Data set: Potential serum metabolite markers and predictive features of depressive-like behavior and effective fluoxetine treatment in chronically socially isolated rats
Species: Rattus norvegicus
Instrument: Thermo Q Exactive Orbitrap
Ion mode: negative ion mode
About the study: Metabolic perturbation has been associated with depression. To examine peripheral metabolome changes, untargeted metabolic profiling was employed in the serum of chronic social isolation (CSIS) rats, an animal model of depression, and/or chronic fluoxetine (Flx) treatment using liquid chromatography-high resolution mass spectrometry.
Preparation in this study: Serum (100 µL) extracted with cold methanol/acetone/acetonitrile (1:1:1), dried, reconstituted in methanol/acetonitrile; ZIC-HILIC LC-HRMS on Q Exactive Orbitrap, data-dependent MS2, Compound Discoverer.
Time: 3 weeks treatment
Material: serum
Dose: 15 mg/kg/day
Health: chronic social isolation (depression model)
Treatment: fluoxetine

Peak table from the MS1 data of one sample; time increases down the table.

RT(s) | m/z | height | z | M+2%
1016 | 185.0826 | 7.5e3 | - | -
1016 | 306.9189 | 6.6e3 | - | -
1016 | 148.9714 | 6.6e3 | - | -
1019 | 115.0413 | 9.1e4 | - | -
1019 | 257.1119 | 3.1e4 | - | -
1019 | 181.0726 | 1.4e4 | - | -
1019 | 289.0492 | 9.7e3 | - | -
1019 | 169.0878 | 9.1e3 | - | -
1019 | 175.0257 | 7.3e3 | - | -
1022 | 187.9426 | 2.4e4 | - | -
1022 | 164.0727 | 1.9e4 | - | -
1022 | 232.9317 | 1.6e4 | - | -
1022 | 335.0548 | 1.4e4 | - | -
1022 | 165.0565 | 1.4e4 | - | -
1022 | 208.9350 | 9.9e3 | - | -
1022 | 127.0043 | 8.6e3 | - | -
1022 | 221.0307 | 8.5e3 | - | -
1026 | 269.0877 | 1.0e5 | - | -
1026 | 290.1719 | 2.8e4 | - | -
1026 | 229.9526 | 2.7e4 | - | -
1026 | 178.9211 | 2.5e4 | - | -
1026 | 143.0724 | 2.2e4 | - | -
1026 | 262.9894 | 1.9e4 | - | -
1026 | 187.0087 | 1.8e4 | - | -
1026 | 230.1512 | 1.4e4 | - | -
1026 | 272.0888 | 1.1e4 | - | -
1026 | 187.8616 | 1.0e4 | - | -
1026 | 631.3042 | 1.0e4 | - | -
1026 | 166.0518 | 1.0e4 | - | -
1026 | 224.8665 | 7.9e3 | - | -
1029 | 239.1152 | 2.2e5 | 1 | -
1029 | 324.0923 | 1.4e4 | - | -
1032 | 202.1203 | 6.9e4 | - | -
1032 | 220.0079 | 1.2e4 | - | -
1032 | 303.2327 | 9.0e3 | - | -
1032 | 99.9267 | 8.9e3 | - | -
1032 | 118.0172 | 8.6e3 | - | -
1032 | 157.0376 | 5.9e3 | - | -
1036 | 135.0311 | 1.9e5 | - | -
1036 | 277.0127 | 1.5e5 | 1 | -
